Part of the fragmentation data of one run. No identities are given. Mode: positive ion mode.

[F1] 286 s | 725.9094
86.096 [289], 104.052 [167], 120.080 [297], 132.103 [245], 159.089 [237], 171.079 [170]
201.115 [210], 215.139 [1000], 229.150 [266], 231.170 [986], 254.147 [197], 270.142 [228]
288.153 [292], 337.250 [251], 419.253 [406], 462.261 [194], 481.207 [225], 507.785 [262]
517.276 [172], 592.813 [332], 594.292 [165], 651.361 [245]

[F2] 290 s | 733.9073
120.047 [42], 129.097 [60], 189.123 [42], 215.134 [1000], 216.137 [229], 227.160 [53]
244.133 [52], 248.203 [42], 263.140 [56], 269.188 [55], 276.107 [44], 328.230 [130]
362.213 [51], 395.289 [48], 455.229 [56], 503.309 [43], 520.309 [47], 596.797 [48]
602.294 [43], 622.968 [44], 637.424 [43], 652.312 [45]

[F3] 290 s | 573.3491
126.018 [226], 159.117 [408], 163.138 [198], 185.129 [270], 199.145 [226], 211.144 [264]
213.161 [270], 253.194 [223], 269.184 [473], 349.288 [417], 359.269 [260], 367.295 [399]
377.278 [1000], 378.275 [236], 395.288 [774], 396.293 [294], 502.287 [679], 503.291 [265]
504.306 [319], 520.301 [646], 521.313 [280], 522.316 [225]

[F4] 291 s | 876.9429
161.089 [272], 186.123 [159], 214.115 [292], 228.136 [170], 260.158 [329], 285.152 [490]
286.151 [166], 299.167 [164], 317.180 [347], 330.122 [187], 374.199 [467], 401.164 [1000]
402.165 [229], 445.241 [586], 446.248 [161], 500.236 [464], 502.284 [206], 520.306 [205]
587.259 [186], 716.326 [206], 747.377 [177], 796.872 [193]

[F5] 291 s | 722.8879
86.096 [277], 129.101 [176], 159.087 [108], 169.095 [141], 187.071 [1000], 205.098 [81]
226.113 [74], 244.131 [111], 254.147 [216], 260.197 [186], 263.139 [77], 272.159 [379]
273.158 [80], 282.143 [116], 300.152 [832], 301.154 [83], 375.223 [102], 377.278 [90]
503.292 [97], 573.308 [471], 573.812 [242], 722.889 [105]

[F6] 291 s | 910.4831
86.093 [83], 132.100 [113], 229.152 [133], 232.128 [91], 245.188 [91], 251.120 [86]
280.150 [93], 402.159 [88], 415.208 [89], 429.268 [1000], 430.269 [278], 445.243 [299]
502.275 [102], 516.271 [198], 520.298 [504], 538.323 [108], 578.310 [221], 747.374 [100]
797.863 [102], 833.423 [122], 848.953 [119], 910.486 [126]

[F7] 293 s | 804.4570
95.086 [69], 120.073 [65], 169.137 [121], 197.130 [123], 203.111 [56], 229.120 [108]
230.107 [62], 246.114 [56], 246.148 [201], 272.159 [1000], 273.160 [72], 374.168 [67]
462.284 [56], 463.275 [66], 502.300 [85], 504.315 [242], 520.310 [104], 522.221 [56]
522.330 [213], 523.327 [67], 544.338 [94], 596.301 [76]

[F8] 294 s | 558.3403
95.083 [206], 126.020 [1000], 135.114 [268], 145.098 [384], 147.114 [336], 159.114 [578]
161.130 [456], 173.130 [230], 175.148 [294], 199.145 [472], 211.145 [205], 213.162 [321]
239.169 [222], 250.109 [254], 253.190 [229], 255.202 [297], 269.189 [343], 379.298 [693]
380.299 [211], 397.307 [231], 504.313 [735], 505.315 [269]

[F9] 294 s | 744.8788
130.048 [186], 143.113 [83], 147.074 [1000], 148.073 [101], 185.164 [85], 201.125 [76]
213.166 [96], 215.149 [77], 229.108 [80], 244.125 [134], 247.106 [70], 260.159 [715]
261.162 [70], 328.177 [92], 342.179 [123], 474.176 [65], 488.190 [82], 488.246 [725]
489.254 [219], 490.251 [59], 577.327 [71], 744.887 [128]

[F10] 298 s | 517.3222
126.022 [757], 133.097 [204], 135.112 [166], 147.113 [160], 159.110 [182], 161.128 [260]
175.142 [265], 185.141 [168], 199.146 [221], 201.161 [444], 208.057 [483], 208.071 [427]
215.169 [327], 215.187 [377], 229.176 [163], 239.193 [192], 321.251 [207], 339.259 [421]
464.279 [1000], 465.281 [302], 465.310 [335], 502.219 [194]

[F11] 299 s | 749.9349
126.029 [10], 201.161 [10], 339.259 [17], 462.259 [10], 464.280 [1000], 465.286 [252]
466.284 [76], 467.282 [21], 482.292 [295], 483.293 [91], 484.293 [30], 500.303 [73]
501.304 [17]

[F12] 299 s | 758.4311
121.085 [39], 126.022 [57], 161.135 [44], 201.164 [43], 204.103 [45], 316.179 [42]
317.178 [41], 462.264 [60], 463.276 [73], 464.282 [1000], 465.287 [221], 466.280 [94]
480.282 [73], 481.305 [44], 482.297 [382], 483.302 [93], 498.290 [98], 500.312 [144]
501.314 [48], 504.284 [72], 522.287 [312], 523.304 [99]

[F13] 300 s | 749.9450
340.272 [13], 464.279 [1000], 465.201 [11], 465.282 [273], 466.282 [84], 467.288 [12]
480.276 [13], 482.293 [285], 483.294 [96], 484.296 [28], 485.286 [12], 500.298 [64]
501.296 [18]

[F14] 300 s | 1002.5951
464.279 [1000], 465.282 [334], 466.285 [105], 467.285 [20], 482.289 [341], 483.291 [100]
484.287 [30], 500.299 [97], 501.308 [33], 502.293 [12], 999.583 [27], 1000.597 [21]

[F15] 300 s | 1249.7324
464.285 [362], 465.263 [117], 466.299 [70], 482.293 [326], 483.311 [82], 500.294 [231]
501.254 [82], 502.252 [66], 872.824 [60], 981.599 [66], 981.644 [58], 997.564 [70]
999.606 [1000], 1000.509 [109], 1000.606 [436], 1000.699 [59], 1001.604 [282], 1002.612 [270]
1080.467 [58], 1129.090 [84], 1184.616 [68], 1246.743 [60]

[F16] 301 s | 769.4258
84.053 [38], 136.076 [41], 159.100 [38], 173.093 [55], 187.108 [38], 200.141 [58]
208.061 [40], 261.100 [40], 339.270 [43], 464.279 [1000], 465.286 [196], 466.274 [90]
480.283 [58], 482.248 [41], 482.288 [175], 483.300 [48], 500.306 [151], 504.272 [114]
522.283 [372], 523.288 [94], 524.290 [60], 538.286 [48]

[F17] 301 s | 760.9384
126.023 [37], 188.113 [37], 263.135 [55], 299.136 [152], 462.261 [53], 463.266 [56]
464.281 [1000], 465.284 [316], 466.282 [113], 475.168 [142], 476.172 [64], 482.291 [245]
483.296 [90], 486.277 [41], 499.278 [44], 500.294 [83], 501.299 [34], 504.270 [126]
505.263 [36], 522.286 [361], 523.282 [127], 524.285 [71]

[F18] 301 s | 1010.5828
208.032 [50], 217.202 [48], 464.283 [1000], 465.272 [135], 476.288 [52], 480.278 [121]
482.291 [614], 483.297 [157], 484.292 [163], 498.287 [52], 500.297 [387], 501.305 [135]
516.299 [89], 517.325 [94], 522.285 [323], 523.276 [65], 759.411 [87], 858.792 [49]
911.982 [59], 999.599 [321], 1000.604 [186], 1001.588 [77]

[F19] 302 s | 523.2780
78.947 [22], 87.108 [20], 107.080 [29], 110.067 [25], 129.098 [39], 148.001 [1000]
149.001 [53], 149.997 [60], 171.105 [19], 201.158 [41], 215.178 [29], 361.209 [26]
361.239 [89], 379.251 [21], 464.253 [24], 468.238 [28], 486.254 [251], 487.257 [109]
488.244 [39], 504.272 [40], 505.269 [29], 506.261 [31]

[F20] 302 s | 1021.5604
201.155 [69], 464.267 [868], 465.272 [299], 482.282 [333], 483.282 [144], 484.272 [68]
500.295 [267], 501.296 [134], 502.293 [70], 517.298 [66], 517.333 [147], 518.335 [194]
522.277 [1000], 523.284 [396], 524.243 [97], 524.274 [135], 538.256 [75], 999.590 [138]
1000.567 [67], 1000.655 [95], 1001.573 [162], 1021.560 [178]

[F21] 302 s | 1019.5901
464.276 [1000], 465.276 [334], 480.266 [181], 482.278 [855], 483.284 [303], 484.284 [137]
498.270 [201], 499.276 [173], 500.297 [675], 501.291 [202], 516.290 [210], 517.272 [120]
517.316 [365], 518.313 [187], 522.264 [575], 523.281 [335], 999.586 [377], 1000.517 [125]
1000.577 [257], 1000.651 [178], 1002.581 [125], 1017.572 [157]

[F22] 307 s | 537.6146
102.053 [82], 129.097 [165], 136.074 [290], 148.001 [182], 156.091 [128], 175.118 [186]
189.079 [83], 201.118 [1000], 202.117 [135], 217.076 [342], 227.095 [73], 229.114 [120]
249.154 [69], 251.104 [127], 257.193 [69], 279.095 [110], 413.254 [106], 427.182 [70]
502.250 [79], 518.287 [123], 519.301 [98], 520.253 [101]

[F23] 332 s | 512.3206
86.104 [66], 104.110 [235], 105.112 [33], 110.076 [28], 120.078 [42], 124.999 [131]
129.078 [26], 129.115 [39], 135.126 [35], 138.051 [26], 147.115 [30], 182.066 [30]
183.159 [33], 184.070 [1000], 185.077 [81], 187.128 [47], 215.140 [26], 219.202 [34]
258.101 [37], 292.113 [29], 311.233 [30], 436.126 [26]

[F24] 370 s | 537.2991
86.094 [82], 98.058 [49], 104.106 [833], 146.983 [135], 148.006 [39], 184.071 [364]
202.125 [45], 288.017 [41], 335.249 [72], 338.086 [42], 366.173 [51], 399.190 [39]
401.201 [43], 462.268 [43], 475.233 [103], 481.142 [51], 481.231 [1000], 482.231 [112]
482.292 [44], 500.286 [47], 502.259 [81], 534.307 [61]

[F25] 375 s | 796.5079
104.106 [392], 105.113 [33], 113.071 [20], 120.078 [60], 129.100 [73], 146.968 [43]
146.986 [23], 184.069 [30], 189.079 [22], 199.073 [28], 243.144 [20], 244.099 [23]
277.113 [26], 337.270 [26], 457.232 [424], 458.232 [79], 460.220 [20], 494.328 [34]
496.322 [22], 516.306 [1000], 517.306 [189], 518.313 [56]

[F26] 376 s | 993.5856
104.107 [169], 105.113 [25], 129.098 [34], 136.079 [30], 184.073 [112], 244.081 [31]
263.232 [45], 337.273 [281], 338.276 [77], 457.225 [58], 478.293 [177], 479.282 [29]
494.326 [329], 495.329 [111], 496.334 [70], 500.319 [35], 516.212 [31], 516.242 [44]
516.307 [1000], 517.305 [229], 518.326 [262], 519.328 [35]

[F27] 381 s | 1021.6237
104.107 [28], 106.051 [25], 146.983 [43], 184.071 [794], 185.074 [79], 258.105 [25]
337.270 [53], 460.287 [28], 478.296 [58], 479.287 [27], 483.246 [85], 484.250 [40]
504.321 [36], 520.232 [27], 520.336 [374], 521.336 [106], 522.348 [48], 542.236 [49]
542.319 [1000], 543.317 [292], 544.335 [308], 545.332 [138]

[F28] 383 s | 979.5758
184.072 [39], 198.049 [20], 216.059 [32], 287.236 [28], 306.275 [23], 337.272 [265]
338.272 [69], 361.274 [279], 362.275 [79], 417.240 [29], 460.281 [125], 461.285 [48]
478.291 [833], 479.297 [162], 480.298 [29], 482.316 [25], 484.281 [171], 485.280 [40]
500.272 [111], 502.291 [1000], 503.296 [244], 504.297 [60]

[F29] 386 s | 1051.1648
104.107 [66], 105.111 [19], 184.072 [28], 478.292 [18], 520.338 [1000], 521.338 [355]
522.346 [64], 523.352 [18], 534.351 [22], 542.321 [279], 543.265 [13], 543.328 [66]
544.339 [105], 545.345 [52], 568.334 [18], 569.340 [23], 570.342 [16], 1039.436 [15]
1039.677 [339], 1040.671 [191], 1041.674 [81], 1042.661 [24]

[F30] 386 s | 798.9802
104.107 [1000], 106.108 [29], 337.274 [33], 483.232 [49], 502.326 [75], 503.344 [99]
520.340 [256], 521.354 [59], 539.315 [49], 542.323 [647], 543.320 [199], 544.334 [178]
566.323 [78], 567.335 [48], 568.341 [34], 798.972 [63]

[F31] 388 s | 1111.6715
102.054 [41], 104.107 [410], 184.072 [145], 313.275 [85], 454.295 [65], 520.343 [325]
521.341 [142], 522.341 [94], 542.325 [181], 543.317 [63], 544.241 [51], 544.339 [767]
545.333 [226], 546.340 [84], 566.315 [109], 568.337 [1000], 569.340 [199], 570.317 [41]
590.327 [158], 1109.575 [42], 1109.643 [49], 1111.656 [227]

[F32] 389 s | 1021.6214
104.108 [99], 155.007 [42], 184.073 [123], 229.048 [45], 244.100 [44], 263.233 [71]
313.275 [139], 337.272 [765], 338.276 [262], 454.290 [72], 473.272 [82], 474.266 [43]
491.273 [47], 520.337 [1000], 521.263 [57], 521.345 [289], 522.350 [77], 542.318 [73]
544.349 [70], 545.335 [60], 568.339 [77], 569.348 [44]

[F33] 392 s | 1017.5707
104.107 [63], 155.013 [41], 184.072 [151], 229.046 [58], 247.060 [59], 263.234 [72]
337.274 [1000], 338.274 [277], 339.281 [41], 462.296 [69], 473.268 [108], 474.266 [35]
491.275 [73], 492.279 [32], 496.349 [51], 508.245 [45], 508.338 [674], 509.344 [188]
510.349 [46], 520.271 [44], 520.339 [243], 521.342 [115]

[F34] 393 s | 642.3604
122.058 [119], 127.040 [48], 135.114 [52], 140.073 [120], 152.071 [208], 170.082 [41]
184.071 [40], 188.092 [593], 206.098 [46], 220.036 [80], 221.039 [39], 294.076 [99]
324.076 [37], 337.279 [65], 339.290 [1000], 340.293 [273], 341.285 [38], 540.310 [110]
558.324 [146], 559.324 [77], 588.323 [44], 606.354 [40]

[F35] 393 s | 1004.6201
104.106 [29], 184.072 [822], 185.075 [54], 313.272 [13], 478.328 [32], 496.339 [1000]
497.341 [251], 498.341 [48], 508.338 [109], 509.336 [32], 518.321 [65], 519.324 [15]
520.329 [14], 991.676 [13]

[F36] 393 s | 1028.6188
86.087 [31], 104.102 [56], 184.072 [280], 229.160 [23], 280.124 [29], 313.281 [29]
436.282 [44], 454.293 [120], 459.246 [108], 460.258 [24], 475.208 [26], 496.336 [310]
497.329 [54], 498.321 [37], 518.319 [1000], 519.230 [28], 519.322 [125], 520.338 [253]
521.347 [123], 522.350 [30], 531.322 [31], 534.295 [24]

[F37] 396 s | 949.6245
104.106 [11], 184.073 [769], 185.076 [55], 313.271 [12], 454.291 [13], 478.327 [26]
496.339 [1000], 497.343 [256], 498.345 [41]

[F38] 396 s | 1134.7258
184.071 [36], 201.120 [18], 337.199 [21], 436.282 [57], 437.288 [23], 454.166 [21]
454.219 [32], 454.293 [1000], 454.883 [19], 455.295 [274], 456.297 [58], 457.300 [18]
476.263 [19], 496.341 [59], 497.344 [39], 518.328 [20], 520.343 [42], 907.475 [27]
907.581 [209], 908.588 [85], 909.585 [29], 1067.656 [21]

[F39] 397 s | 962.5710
173.018 [64], 184.072 [227], 201.104 [69], 282.284 [93], 313.274 [933], 314.276 [251]
339.286 [603], 340.286 [161], 341.293 [74], 393.233 [174], 394.248 [61], 436.281 [490]
437.290 [78], 454.295 [1000], 455.299 [399], 476.264 [66], 480.312 [234], 481.317 [91]
496.348 [83], 508.339 [141], 519.324 [71], 520.340 [69]

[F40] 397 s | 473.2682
109.065 [36], 120.971 [182], 129.096 [41], 144.071 [41], 169.022 [41], 195.006 [87]
228.984 [42], 313.271 [168], 335.264 [64], 353.276 [41], 390.012 [37], 411.239 [38]
415.224 [293], 433.163 [68], 433.236 [1000], 434.231 [53], 457.200 [67], 467.206 [109]

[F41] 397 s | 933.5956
129.099 [30], 184.075 [38], 216.066 [31], 313.276 [203], 314.284 [53], 337.279 [29]
339.211 [29], 339.292 [1000], 340.295 [201], 341.294 [59], 393.247 [34], 436.274 [74]
437.291 [41], 454.298 [362], 455.303 [48], 456.299 [36], 476.287 [45], 477.288 [53]
478.302 [52], 480.318 [231], 481.311 [76], 482.315 [28]

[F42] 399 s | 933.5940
136.077 [25], 191.089 [22], 198.054 [40], 282.276 [26], 313.273 [231], 314.279 [33]
337.262 [22], 339.288 [1000], 340.292 [197], 341.295 [27], 342.309 [22], 436.279 [68]
454.295 [395], 455.302 [86], 456.303 [22], 480.307 [214], 481.322 [59], 496.343 [26]
497.359 [30], 518.324 [29], 519.309 [33], 520.343 [24]

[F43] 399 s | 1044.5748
175.113 [90], 184.076 [81], 246.152 [78], 317.198 [157], 339.295 [77], 340.291 [89]
431.234 [110], 480.311 [111], 481.308 [87], 488.257 [280], 489.264 [172], 496.335 [707]
497.345 [143], 518.322 [1000], 519.326 [355], 520.335 [311], 524.302 [315], 546.352 [74]
559.281 [130], 672.374 [82], 1041.675 [364], 1042.706 [193]

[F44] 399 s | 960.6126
216.065 [20], 339.288 [1000], 340.294 [248], 341.292 [39], 478.293 [11], 480.310 [285]
481.314 [62], 482.311 [18], 496.335 [72], 497.341 [24], 518.324 [21]

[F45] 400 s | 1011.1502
104.108 [166], 459.239 [24], 496.297 [36], 496.342 [174], 497.333 [29], 498.354 [27]
510.354 [53], 511.354 [26], 518.322 [1000], 519.326 [193], 520.341 [73], 599.438 [19]
618.318 [16], 992.665 [22], 998.637 [15], 1011.151 [89]

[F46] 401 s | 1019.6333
104.107 [430], 105.108 [29], 163.012 [14], 184.073 [102], 185.077 [18], 459.248 [24]
460.251 [19], 478.328 [32], 479.320 [25], 496.340 [1000], 497.341 [295], 498.344 [35]
518.253 [17], 518.322 [182], 519.325 [129], 520.337 [192], 521.337 [63], 653.352 [13]
956.490 [13], 991.687 [14], 1014.673 [16], 1015.663 [36]

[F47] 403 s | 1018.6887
104.107 [40], 184.073 [54], 480.303 [15], 496.340 [774], 497.343 [248], 498.348 [44]
510.357 [15], 518.321 [105], 519.330 [36], 520.336 [33], 522.355 [318], 523.361 [87]
524.367 [12], 544.335 [12], 625.461 [31], 626.449 [11], 991.684 [14], 1013.660 [48]
1014.661 [148], 1015.666 [271], 1016.674 [133], 1018.695 [1000]

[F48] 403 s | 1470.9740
480.298 [17], 496.340 [223], 497.342 [90], 522.357 [34], 959.613 [13], 975.647 [16]
991.448 [13], 991.673 [1000], 991.796 [11], 992.474 [21], 992.535 [14], 992.676 [528]
993.677 [164], 994.683 [35], 1013.697 [13], 1018.688 [13]

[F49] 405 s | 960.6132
184.073 [11], 216.063 [19], 308.294 [20], 339.289 [312], 340.292 [68], 419.256 [32]
462.298 [183], 463.301 [52], 464.307 [11], 480.309 [1000], 481.312 [265], 482.317 [56]
522.358 [18]

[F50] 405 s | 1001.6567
184.073 [660], 185.078 [26], 339.289 [11], 480.305 [29], 496.337 [20], 504.344 [20]
518.320 [47], 519.323 [19], 520.339 [46], 521.341 [16], 522.355 [1000], 523.359 [266]
524.359 [46]

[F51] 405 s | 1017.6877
104.107 [115], 184.072 [861], 185.074 [65], 438.299 [25], 478.332 [26], 480.312 [28]
496.238 [27], 496.340 [1000], 497.346 [238], 498.344 [20], 504.342 [31], 510.356 [32]
518.322 [35], 520.302 [18], 520.344 [37], 522.355 [822], 523.361 [247], 524.359 [37]
534.346 [22], 540.358 [34], 625.449 [19], 1017.688 [364]

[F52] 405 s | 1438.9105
339.293 [21], 438.309 [21], 480.219 [31], 480.307 [917], 481.313 [201], 482.328 [39]
496.340 [144], 497.345 [38], 520.334 [35], 522.292 [31], 522.353 [367], 523.358 [104]
959.436 [19], 959.612 [1000], 960.468 [22], 960.619 [457], 961.619 [153], 962.633 [25]
1001.673 [42], 1002.642 [28], 1003.659 [21], 1438.904 [37]

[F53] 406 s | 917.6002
155.010 [26], 198.053 [30], 216.065 [35], 266.284 [40], 282.279 [16], 284.295 [54]
313.275 [26], 339.290 [494], 340.293 [115], 395.254 [18], 419.257 [43], 420.290 [66]
438.298 [682], 439.304 [89], 440.307 [26], 462.249 [18], 462.299 [210], 463.301 [71]
480.310 [1000], 481.310 [243], 482.318 [59], 496.341 [48]

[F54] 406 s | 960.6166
184.073 [769], 185.074 [88], 216.057 [41], 308.292 [42], 339.287 [544], 340.290 [128]
419.252 [54], 438.295 [109], 439.298 [34], 462.300 [247], 463.298 [64], 480.307 [1000]
481.307 [333], 482.319 [91], 496.340 [204], 518.316 [58], 519.320 [57], 520.339 [133]
521.339 [70], 522.293 [73], 522.353 [564], 523.361 [171]

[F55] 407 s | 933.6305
104.106 [61], 184.073 [142], 240.099 [11], 313.275 [12], 438.302 [19], 478.326 [37]
479.332 [15], 496.339 [1000], 497.340 [277], 498.343 [47]

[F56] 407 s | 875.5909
155.009 [93], 198.053 [90], 201.128 [26], 266.243 [23], 266.281 [114], 267.319 [21]
284.296 [105], 339.289 [24], 355.233 [23], 364.259 [46], 395.258 [26], 420.230 [22]
420.293 [73], 421.285 [28], 438.297 [1000], 439.251 [53], 439.298 [184], 440.299 [34]
496.327 [29], 518.273 [27], 873.538 [33], 875.592 [34]

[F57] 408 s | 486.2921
89.063 [14], 95.084 [40], 98.984 [160], 109.099 [34], 121.104 [22], 137.134 [24]
145.117 [14], 155.009 [176], 158.094 [28], 173.021 [114], 175.116 [45], 176.124 [14]
211.143 [15], 221.226 [25], 229.043 [13], 239.239 [40], 247.059 [13], 257.250 [38]
258.255 [16], 313.273 [1000], 314.277 [212], 315.280 [51]

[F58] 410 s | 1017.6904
104.107 [108], 105.111 [12], 184.072 [135], 185.075 [13], 478.330 [26], 496.341 [828]
497.344 [224], 498.351 [26], 504.341 [30], 510.340 [15], 511.370 [12], 522.236 [12]
522.358 [1000], 523.359 [285], 524.364 [54], 536.380 [24], 544.337 [12], 599.441 [23]
625.454 [29], 1017.693 [329]

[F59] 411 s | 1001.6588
104.106 [74], 184.073 [69], 482.360 [115], 483.366 [25], 504.343 [23], 522.259 [15]
522.357 [1000], 523.299 [11], 523.361 [255], 524.364 [34]

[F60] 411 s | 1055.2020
104.107 [57], 184.075 [31], 480.303 [20], 504.336 [18], 522.240 [20], 522.357 [1000]
523.359 [293], 524.331 [18], 524.366 [30], 525.357 [21], 544.336 [225], 545.341 [41]
547.349 [24], 572.387 [19], 1043.697 [282], 1044.622 [34], 1044.719 [211], 1045.684 [49]
1045.718 [46], 1047.669 [16]

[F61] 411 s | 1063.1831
104.107 [204], 413.260 [20], 485.266 [28], 522.357 [116], 523.360 [105], 544.192 [18]
544.248 [42], 544.337 [1000], 545.338 [228], 546.341 [67], 574.323 [21], 600.260 [26]
625.448 [23], 1043.702 [26], 1044.721 [19], 1058.699 [23], 1063.171 [46]

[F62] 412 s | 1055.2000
104.109 [82], 200.145 [44], 454.352 [37], 468.309 [49], 496.324 [34], 497.265 [32]
518.317 [76], 522.356 [1000], 523.319 [53], 523.358 [180], 524.362 [60], 544.339 [537]
545.343 [130], 546.363 [61], 1043.693 [255], 1043.987 [33], 1044.696 [145], 1045.657 [33]
1045.715 [55], 1050.593 [34], 1052.821 [46]

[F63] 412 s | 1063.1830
104.108 [185], 184.069 [46], 407.246 [29], 506.357 [30], 522.359 [183], 523.357 [136]
544.337 [1000], 545.341 [158], 596.359 [41], 1053.655 [35], 1060.692 [39]

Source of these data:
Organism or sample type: Mus musculus
Acquired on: maXis
Preparation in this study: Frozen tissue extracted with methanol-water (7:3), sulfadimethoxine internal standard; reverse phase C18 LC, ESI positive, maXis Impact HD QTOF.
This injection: material: duodenum; extract: methanol-water (7:3); treatment: gavage of phenylalanocholic, leucocholic and tyrosocholic acid mix; health: healthy; method: C18 reverse phase, ESI positive, maXis Impact HD; background: antibiotic treated (ampicillin, vancomycin, neomycin, metronidazole)
Project: Antibiotic Mice All Tissue
